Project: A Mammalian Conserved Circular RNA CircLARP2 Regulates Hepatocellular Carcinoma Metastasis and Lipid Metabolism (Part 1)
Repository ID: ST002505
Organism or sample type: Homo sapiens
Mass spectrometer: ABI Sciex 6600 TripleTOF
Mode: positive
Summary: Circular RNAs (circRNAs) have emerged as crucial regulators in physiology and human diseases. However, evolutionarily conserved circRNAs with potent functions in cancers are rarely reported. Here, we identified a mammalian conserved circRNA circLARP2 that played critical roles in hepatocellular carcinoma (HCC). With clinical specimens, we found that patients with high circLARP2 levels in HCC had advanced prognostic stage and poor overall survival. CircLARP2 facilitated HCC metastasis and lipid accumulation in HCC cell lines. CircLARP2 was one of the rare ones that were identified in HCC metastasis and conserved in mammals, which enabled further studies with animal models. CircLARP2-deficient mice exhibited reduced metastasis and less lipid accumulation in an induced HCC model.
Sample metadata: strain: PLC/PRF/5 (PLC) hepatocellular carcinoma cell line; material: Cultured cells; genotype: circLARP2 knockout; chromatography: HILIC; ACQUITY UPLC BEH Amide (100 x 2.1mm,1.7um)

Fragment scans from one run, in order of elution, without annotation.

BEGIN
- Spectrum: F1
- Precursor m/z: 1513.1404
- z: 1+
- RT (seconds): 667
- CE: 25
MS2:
86.0968 / 4
184.0728 / 100
185.0764 / 4
198.0886 / 2
603.5336 / 3
604.5365 / 3
627.5336 / 3
628.5366 / 2
718.5730 / 2
744.5881 / 8
745.5920 / 3
767.5739 / 2
768.5809 / 3
770.6042 / 5
794.6044 / 2
795.6073 / 2
END

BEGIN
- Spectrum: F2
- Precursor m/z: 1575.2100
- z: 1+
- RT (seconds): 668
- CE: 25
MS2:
86.0967 / 4
184.0728 / 100
185.0764 / 7
198.0885 / 2
774.5990 / 6
775.6020 / 6
800.6140 / 6
801.6178 / 6
1575.2085 / 4
END

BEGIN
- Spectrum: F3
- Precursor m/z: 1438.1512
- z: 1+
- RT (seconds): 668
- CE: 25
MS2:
86.0968 / 3
184.0728 / 100
718.5726 / 8
720.5883 / 15
1438.1541 / 4
END

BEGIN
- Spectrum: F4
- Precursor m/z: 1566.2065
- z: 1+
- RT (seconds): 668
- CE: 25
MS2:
86.0967 / 4
184.0727 / 100
185.0763 / 4
198.0884 / 2
744.5883 / 5
822.6317 / 9
1566.2130 / 2
END

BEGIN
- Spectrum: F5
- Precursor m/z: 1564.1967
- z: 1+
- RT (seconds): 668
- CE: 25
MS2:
86.0967 / 4
184.0727 / 100
198.0884 / 2
744.5880 / 6
770.6038 / 4
794.6033 / 4
820.6197 / 7
1564.2009 / 2
END

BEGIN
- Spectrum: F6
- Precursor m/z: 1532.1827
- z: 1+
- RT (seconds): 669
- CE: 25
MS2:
86.0967 / 3
184.0727 / 100
185.0764 / 4
198.0885 / 2
720.5886 / 7
746.6024 / 3
786.5988 / 2
812.6144 / 4
1532.1920 / 4
END

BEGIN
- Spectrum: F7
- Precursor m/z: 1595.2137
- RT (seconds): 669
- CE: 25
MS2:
86.0967 / 4
184.0728 / 100
185.0764 / 7
198.0885 / 2
774.5989 / 2
775.6018 / 2
794.6041 / 2
795.6078 / 3
800.6144 / 3
801.6176 / 3
820.6204 / 3
821.6239 / 3
1595.2196 / 3
END

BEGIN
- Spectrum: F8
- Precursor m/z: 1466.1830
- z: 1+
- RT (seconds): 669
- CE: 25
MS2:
86.0967 / 3
184.0727 / 100
185.0764 / 5
198.0884 / 2
720.5884 / 10
721.5917 / 3
746.6027 / 9
1466.1813 / 5
END

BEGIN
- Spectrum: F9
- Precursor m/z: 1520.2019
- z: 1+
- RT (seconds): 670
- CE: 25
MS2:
86.0967 / 3
184.0727 / 100
185.0764 / 3
603.5338 / 2
720.5886 / 3
744.5875 / 3
746.6030 / 7
774.5989 / 5
1520.1937 / 4
END

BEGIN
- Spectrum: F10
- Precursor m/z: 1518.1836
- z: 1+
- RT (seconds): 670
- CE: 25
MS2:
86.0967 / 3
184.0727 / 100
185.0764 / 3
744.5880 / 9
774.5986 / 10
1518.1864 / 4
END

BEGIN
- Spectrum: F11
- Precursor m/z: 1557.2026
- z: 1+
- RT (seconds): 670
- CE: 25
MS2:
86.0967 / 4
184.0727 / 100
185.0764 / 6
198.0885 / 2
744.5882 / 5
745.5919 / 4
812.6141 / 5
813.6176 / 5
1557.2004 / 4
END

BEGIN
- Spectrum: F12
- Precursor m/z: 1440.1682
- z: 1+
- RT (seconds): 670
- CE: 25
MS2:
86.0967 / 3
184.0727 / 100
198.0885 / 2
720.5882 / 24
1440.1691 / 5
END

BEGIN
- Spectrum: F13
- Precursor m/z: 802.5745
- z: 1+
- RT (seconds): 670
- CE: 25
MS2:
86.0967 / 4
184.0728 / 100
185.0764 / 24
186.0774 / 9
385.2725 / 3
END

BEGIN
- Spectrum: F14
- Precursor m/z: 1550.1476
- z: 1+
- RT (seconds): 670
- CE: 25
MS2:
86.0967 / 3
184.0728 / 100
185.0764 / 9
186.0773 / 3
774.5989 / 14
775.6017 / 6
776.6050 / 3
END

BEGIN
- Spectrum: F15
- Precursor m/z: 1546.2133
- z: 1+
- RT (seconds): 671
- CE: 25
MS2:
86.0967 / 4
184.0727 / 100
185.0763 / 3
746.6032 / 11
800.6138 / 6
1546.2080 / 4
END

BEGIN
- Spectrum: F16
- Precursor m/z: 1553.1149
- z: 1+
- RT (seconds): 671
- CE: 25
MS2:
79.0546 / 4
81.0702 / 5
86.0967 / 4
91.0545 / 4
93.0701 / 5
95.0857 / 5
184.0728 / 77
185.0764 / 8
294.3147 / 4
307.2987 / 6
385.2725 / 100
386.2761 / 38
392.2913 / 42
393.2947 / 13
635.5378 / 8
636.5414 / 6
776.5768 / 5
777.5656 / 4
END

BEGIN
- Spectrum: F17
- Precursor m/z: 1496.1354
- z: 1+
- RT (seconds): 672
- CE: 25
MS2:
86.0968 / 3
184.0728 / 100
185.0764 / 12
186.0775 / 4
720.5890 / 8
721.5922 / 5
722.5954 / 2
748.6107 / 2
775.6024 / 3
END

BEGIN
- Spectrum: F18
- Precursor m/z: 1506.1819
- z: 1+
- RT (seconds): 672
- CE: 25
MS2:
86.0968 / 3
184.0728 / 100
185.0764 / 2
198.0884 / 2
720.5885 / 4
746.6036 / 9
760.5842 / 5
786.5992 / 2
1506.1818 / 4
END

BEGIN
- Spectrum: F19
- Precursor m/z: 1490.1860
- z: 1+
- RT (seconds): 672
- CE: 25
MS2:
86.0968 / 3
184.0728 / 100
198.0885 / 2
720.5886 / 4
744.5882 / 6
746.6036 / 12
770.6039 / 2
1490.1860 / 4
END

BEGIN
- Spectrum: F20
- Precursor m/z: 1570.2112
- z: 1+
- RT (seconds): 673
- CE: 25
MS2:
86.0968 / 4
184.0728 / 100
185.0764 / 3
770.6038 / 7
800.6144 / 7
1570.2167 / 3
END

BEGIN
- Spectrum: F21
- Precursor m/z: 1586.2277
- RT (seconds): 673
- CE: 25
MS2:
86.0967 / 4
184.0728 / 100
185.0763 / 7
198.0885 / 2
746.6032 / 2
747.6069 / 4
774.5999 / 2
786.5987 / 3
800.6149 / 3
812.6152 / 2
1586.2220 / 4
END

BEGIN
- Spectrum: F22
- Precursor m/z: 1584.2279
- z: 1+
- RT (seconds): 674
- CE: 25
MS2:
86.0967 / 4
184.0728 / 100
198.0884 / 2
746.6037 / 12
838.6301 / 7
1584.2240 / 4
END

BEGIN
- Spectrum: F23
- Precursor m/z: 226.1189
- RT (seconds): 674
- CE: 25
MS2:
86.0967 / 7
124.9997 / 5
184.0728 / 100
226.1199 / 53
END

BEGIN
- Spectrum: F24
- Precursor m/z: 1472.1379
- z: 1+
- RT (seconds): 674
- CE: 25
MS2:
86.0968 / 2
184.0728 / 100
604.5374 / 2
746.6035 / 25
END

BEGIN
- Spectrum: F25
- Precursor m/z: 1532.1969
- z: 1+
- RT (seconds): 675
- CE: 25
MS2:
86.0967 / 4
184.0727 / 100
198.0884 / 3
746.6035 / 11
786.5987 / 7
1532.1948 / 4
END

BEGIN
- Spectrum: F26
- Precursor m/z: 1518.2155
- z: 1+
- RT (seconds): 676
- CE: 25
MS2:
86.0967 / 4
184.0727 / 100
185.0764 / 3
198.0884 / 3
746.6035 / 10
747.6072 / 2
772.6187 / 9
1518.2122 / 3
END

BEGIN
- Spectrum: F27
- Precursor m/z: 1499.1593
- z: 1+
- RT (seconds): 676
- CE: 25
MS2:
86.0967 / 4
184.0728 / 100
185.0764 / 8
746.6032 / 11
747.6071 / 10
END

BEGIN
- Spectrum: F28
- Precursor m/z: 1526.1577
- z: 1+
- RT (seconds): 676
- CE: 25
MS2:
86.0967 / 7
104.1071 / 2
146.9814 / 2
184.0728 / 100
185.0764 / 8
186.0772 / 3
198.0884 / 4
709.5135 / 3
746.6036 / 5
747.6075 / 7
748.6120 / 4
768.5861 / 3
800.6132 / 4
END

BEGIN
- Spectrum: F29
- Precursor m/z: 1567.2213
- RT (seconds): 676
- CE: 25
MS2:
86.0968 / 5
184.0728 / 100
185.0764 / 6
198.0886 / 2
746.6035 / 6
747.6072 / 5
820.6202 / 3
821.6246 / 4
1567.2189 / 3
END

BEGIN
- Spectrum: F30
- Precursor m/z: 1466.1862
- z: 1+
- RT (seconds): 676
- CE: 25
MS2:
86.0967 / 3
184.0727 / 100
198.0885 / 2
720.5883 / 11
746.6035 / 11
1466.1846 / 4
END

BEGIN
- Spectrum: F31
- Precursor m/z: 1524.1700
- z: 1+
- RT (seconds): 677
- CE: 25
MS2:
86.0967 / 4
184.0728 / 100
185.0764 / 8
186.0773 / 3
198.0885 / 3
746.6036 / 14
747.6075 / 5
748.6096 / 3
END

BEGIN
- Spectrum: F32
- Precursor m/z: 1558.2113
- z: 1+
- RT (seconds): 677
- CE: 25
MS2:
86.0967 / 4
184.0727 / 100
198.0884 / 2
746.6035 / 11
812.6140 / 6
1558.2109 / 4
END

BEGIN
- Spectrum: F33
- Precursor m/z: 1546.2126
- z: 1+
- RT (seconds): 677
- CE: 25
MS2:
86.0967 / 4
184.0727 / 100
185.0763 / 2
198.0885 / 2
746.6036 / 12
800.6140 / 6
1546.2131 / 3
END

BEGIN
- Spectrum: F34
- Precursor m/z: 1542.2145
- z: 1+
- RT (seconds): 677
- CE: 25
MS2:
86.0967 / 4
184.0727 / 100
198.0885 / 3
746.6037 / 8
772.6194 / 3
796.6180 / 8
1542.2157 / 3
END

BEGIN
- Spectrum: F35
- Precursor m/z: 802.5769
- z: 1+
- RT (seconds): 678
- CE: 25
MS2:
86.0967 / 4
184.0728 / 100
185.0764 / 24
186.0773 / 9
END

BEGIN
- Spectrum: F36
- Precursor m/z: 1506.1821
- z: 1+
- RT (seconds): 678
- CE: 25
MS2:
86.0967 / 4
184.0727 / 100
198.0885 / 2
746.6035 / 13
760.5840 / 7
1506.1803 / 4
END

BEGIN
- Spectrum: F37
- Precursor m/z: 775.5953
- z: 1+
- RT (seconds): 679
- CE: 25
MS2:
86.0967 / 3
184.0727 / 100
185.0763 / 23
186.0773 / 10
END

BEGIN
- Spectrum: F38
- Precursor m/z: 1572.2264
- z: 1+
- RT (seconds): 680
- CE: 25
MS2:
86.0967 / 4
184.0728 / 100
185.0764 / 3
198.0884 / 2
746.6039 / 4
772.6192 / 8
800.6140 / 5
826.6309 / 3
1572.2273 / 4
END

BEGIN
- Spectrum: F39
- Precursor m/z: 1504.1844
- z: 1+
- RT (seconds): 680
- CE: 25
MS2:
86.0967 / 5
184.0728 / 100
198.0885 / 4
732.5872 / 4
746.6036 / 4
758.5941 / 2
772.6189 / 8
1504.1929 / 5
END

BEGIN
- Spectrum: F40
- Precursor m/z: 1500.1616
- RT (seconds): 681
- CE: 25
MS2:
86.0968 / 6
146.9814 / 6
184.0728 / 100
185.0762 / 8
563.5396 / 3
585.5256 / 2
695.4959 / 6
709.5122 / 15
746.6019 / 9
747.6070 / 9
748.6118 / 4
754.5695 / 10
768.5850 / 21
END

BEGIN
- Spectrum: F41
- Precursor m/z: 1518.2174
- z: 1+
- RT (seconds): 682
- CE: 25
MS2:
86.0967 / 4
184.0727 / 100
198.0885 / 2
746.6036 / 11
772.6191 / 11
1518.2150 / 4
END

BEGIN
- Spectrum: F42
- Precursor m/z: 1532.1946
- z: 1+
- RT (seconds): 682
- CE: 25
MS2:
86.0967 / 4
184.0727 / 100
185.0764 / 2
198.0884 / 3
746.6036 / 7
760.5850 / 3
772.6188 / 6
786.5988 / 4
1532.1951 / 4
END

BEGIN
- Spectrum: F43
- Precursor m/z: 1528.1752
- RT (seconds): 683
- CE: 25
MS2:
86.0967 / 7
146.9814 / 3
184.0728 / 100
198.0884 / 4
709.5123 / 4
732.5878 / 3
746.6035 / 5
768.5856 / 5
782.5776 / 4
796.6179 / 6
1528.1935 / 3
END

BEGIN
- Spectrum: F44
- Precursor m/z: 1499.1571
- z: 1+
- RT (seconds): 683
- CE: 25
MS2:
86.0966 / 4
146.9815 / 3
184.0728 / 100
185.0765 / 7
655.5610 / 2
746.6053 / 7
747.6072 / 6
768.5889 / 2
796.6132 / 4
797.6185 / 4
END

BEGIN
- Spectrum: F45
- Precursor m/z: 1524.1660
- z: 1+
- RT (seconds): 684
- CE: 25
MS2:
86.0967 / 6
146.9815 / 3
184.0728 / 100
185.0764 / 4
186.0771 / 2
198.0885 / 3
746.6046 / 14
772.6176 / 3
822.6200 / 3
1524.1700 / 2
END

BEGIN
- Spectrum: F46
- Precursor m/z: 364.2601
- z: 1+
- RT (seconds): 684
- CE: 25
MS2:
84.0812 / 2
266.2834 / 77
364.2598 / 100
END

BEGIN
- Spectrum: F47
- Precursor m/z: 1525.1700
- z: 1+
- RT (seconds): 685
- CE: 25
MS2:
86.0967 / 6
146.9814 / 5
184.0728 / 100
185.0764 / 6
639.5284 / 2
746.6111 / 5
747.6110 / 4
822.6252 / 5
823.6306 / 6
END

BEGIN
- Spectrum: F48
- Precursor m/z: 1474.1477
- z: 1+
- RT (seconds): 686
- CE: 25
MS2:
86.0967 / 2
184.0728 / 100
313.2726 / 2
339.2888 / 5
340.2922 / 3
629.5486 / 9
630.5521 / 17
631.5552 / 9
772.6206 / 21
END

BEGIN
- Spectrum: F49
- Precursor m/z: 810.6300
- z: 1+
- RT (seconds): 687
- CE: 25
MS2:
86.0967 / 5
146.9813 / 2
184.0728 / 100
185.0763 / 3
627.5292 / 2
751.5101 / 4
END

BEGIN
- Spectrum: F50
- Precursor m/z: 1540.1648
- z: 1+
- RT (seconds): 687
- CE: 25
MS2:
86.0968 / 4
184.0728 / 100
629.5486 / 15
746.6069 / 3
770.6010 / 4
794.6053 / 2
838.6403 / 7
END

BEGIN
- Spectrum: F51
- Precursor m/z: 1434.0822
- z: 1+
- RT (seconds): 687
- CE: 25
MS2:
95.0857 / 3
184.0728 / 16
313.2728 / 9
339.2885 / 29
364.2602 / 10
390.2755 / 4
561.5225 / 4
591.5327 / 100
732.5773 / 5
END

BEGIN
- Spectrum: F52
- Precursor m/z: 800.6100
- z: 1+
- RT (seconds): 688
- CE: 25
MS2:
86.0967 / 3
184.0728 / 100
800.6157 / 7
END

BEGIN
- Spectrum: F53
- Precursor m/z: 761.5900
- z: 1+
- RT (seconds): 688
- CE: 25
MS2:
86.0967 / 3
184.0727 / 100
185.0763 / 15
761.5925 / 5
END

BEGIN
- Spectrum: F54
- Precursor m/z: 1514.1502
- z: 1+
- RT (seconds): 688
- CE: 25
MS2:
86.0967 / 3
184.0728 / 100
812.6146 / 20
END

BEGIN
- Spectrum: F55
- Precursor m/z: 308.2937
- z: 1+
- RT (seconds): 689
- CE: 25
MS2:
308.2938 / 100
END

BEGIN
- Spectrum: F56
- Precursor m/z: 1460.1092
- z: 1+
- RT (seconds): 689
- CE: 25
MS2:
81.0703 / 3
83.0859 / 2
95.0857 / 4
97.1014 / 3
109.1013 / 3
135.1167 / 3
184.0728 / 71
265.2518 / 3
279.2680 / 4
313.2728 / 5
339.2886 / 41
364.2598 / 10
390.2756 / 7
561.5228 / 4
587.5366 / 2
591.5331 / 34
617.5485 / 100
758.6015 / 18
END

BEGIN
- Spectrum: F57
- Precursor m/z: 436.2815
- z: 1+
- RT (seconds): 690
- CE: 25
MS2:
149.0229 / 38
155.0099 / 100
199.8738 / 14
218.0052 / 17
239.2365 / 29
282.2775 / 56
313.2773 / 18
325.0639 / 16
393.2387 / 60
436.2804 / 62
END

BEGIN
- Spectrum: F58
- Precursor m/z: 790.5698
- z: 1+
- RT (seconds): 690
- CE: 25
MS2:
86.0967 / 3
184.0728 / 100
185.0764 / 23
186.0773 / 9
385.2725 / 10
406.3068 / 3
605.5486 / 7
END

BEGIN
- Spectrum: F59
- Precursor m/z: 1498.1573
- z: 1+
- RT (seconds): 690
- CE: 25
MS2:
86.0967 / 2
184.0728 / 100
339.2887 / 11
390.2754 / 3
629.5487 / 24
654.5503 / 3
655.5632 / 12
746.6111 / 12
770.6017 / 3
796.6135 / 5
END

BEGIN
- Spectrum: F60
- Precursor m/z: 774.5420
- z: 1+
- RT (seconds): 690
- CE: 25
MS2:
86.0968 / 3
184.0728 / 100
185.0764 / 16
186.0774 / 6
END

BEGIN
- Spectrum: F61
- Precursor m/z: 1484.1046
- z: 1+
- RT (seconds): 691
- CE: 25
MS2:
81.0703 / 4
95.0858 / 5
109.1013 / 3
121.1010 / 3
184.0729 / 24
203.1792 / 4
307.2984 / 3
339.2886 / 14
340.2921 / 4
355.3203 / 7
361.2727 / 38
364.2589 / 4
392.2914 / 21
591.5331 / 100
611.5389 / 6
641.5490 / 32
732.5688 / 4
782.5749 / 6
END

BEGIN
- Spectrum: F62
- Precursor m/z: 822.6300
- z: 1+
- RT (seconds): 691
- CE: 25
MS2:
86.0968 / 4
184.0728 / 100
185.0765 / 3
822.6342 / 6
END

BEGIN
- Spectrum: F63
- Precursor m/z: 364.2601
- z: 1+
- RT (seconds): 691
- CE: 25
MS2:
266.2834 / 75
364.2599 / 100
END

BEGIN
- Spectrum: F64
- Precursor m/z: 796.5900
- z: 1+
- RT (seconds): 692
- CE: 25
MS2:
86.0968 / 3
133.1009 / 2
184.0728 / 100
655.5645 / 2
END

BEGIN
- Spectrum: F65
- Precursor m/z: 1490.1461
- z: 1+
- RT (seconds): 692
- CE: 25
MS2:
86.0968 / 2
184.0728 / 100
617.5488 / 2
762.5995 / 3
788.6144 / 19
END

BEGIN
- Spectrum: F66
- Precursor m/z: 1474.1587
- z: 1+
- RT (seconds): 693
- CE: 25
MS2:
86.0968 / 2
184.0728 / 100
339.2887 / 5
340.2921 / 3
341.3034 / 2
629.5490 / 8
630.5519 / 12
631.5549 / 7
746.6143 / 6
772.6252 / 14
END

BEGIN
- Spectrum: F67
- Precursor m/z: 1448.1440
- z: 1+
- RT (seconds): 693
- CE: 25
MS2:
184.0728 / 100
339.2880 / 2
603.5345 / 3
604.5372 / 5
605.5392 / 3
746.6156 / 21
END

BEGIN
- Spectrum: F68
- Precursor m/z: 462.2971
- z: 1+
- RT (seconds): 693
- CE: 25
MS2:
155.0102 / 94
180.0411 / 13
247.2400 / 10
265.2520 / 33
308.2943 / 37
339.2882 / 13
419.2535 / 21
462.2964 / 100
END

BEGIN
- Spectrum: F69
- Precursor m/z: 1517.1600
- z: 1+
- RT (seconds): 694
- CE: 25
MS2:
86.0968 / 3
184.0728 / 100
185.0764 / 7
788.6145 / 9
789.6179 / 9
END

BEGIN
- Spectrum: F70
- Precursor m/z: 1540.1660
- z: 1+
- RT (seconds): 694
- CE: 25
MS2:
86.0968 / 3
184.0728 / 100
762.5992 / 4
788.6143 / 18
812.6108 / 2
END

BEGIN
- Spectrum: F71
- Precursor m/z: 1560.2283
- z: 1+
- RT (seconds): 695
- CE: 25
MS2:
86.0968 / 4
184.0728 / 100
185.0764 / 2
198.0885 / 2
772.6197 / 10
788.6144 / 6
1560.2258 / 3
END

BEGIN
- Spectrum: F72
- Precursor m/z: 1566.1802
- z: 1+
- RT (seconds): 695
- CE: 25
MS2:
86.0968 / 4
184.0728 / 100
788.6146 / 15
END

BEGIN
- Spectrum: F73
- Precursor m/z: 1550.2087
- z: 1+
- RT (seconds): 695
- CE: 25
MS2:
86.0968 / 4
184.0728 / 100
762.5991 / 11
788.6144 / 11
1550.2078 / 5
END

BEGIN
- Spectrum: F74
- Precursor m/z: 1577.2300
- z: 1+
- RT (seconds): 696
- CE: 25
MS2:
86.0968 / 4
184.0728 / 100
185.0764 / 6
788.6143 / 12
789.6175 / 12
1577.2246 / 4
END
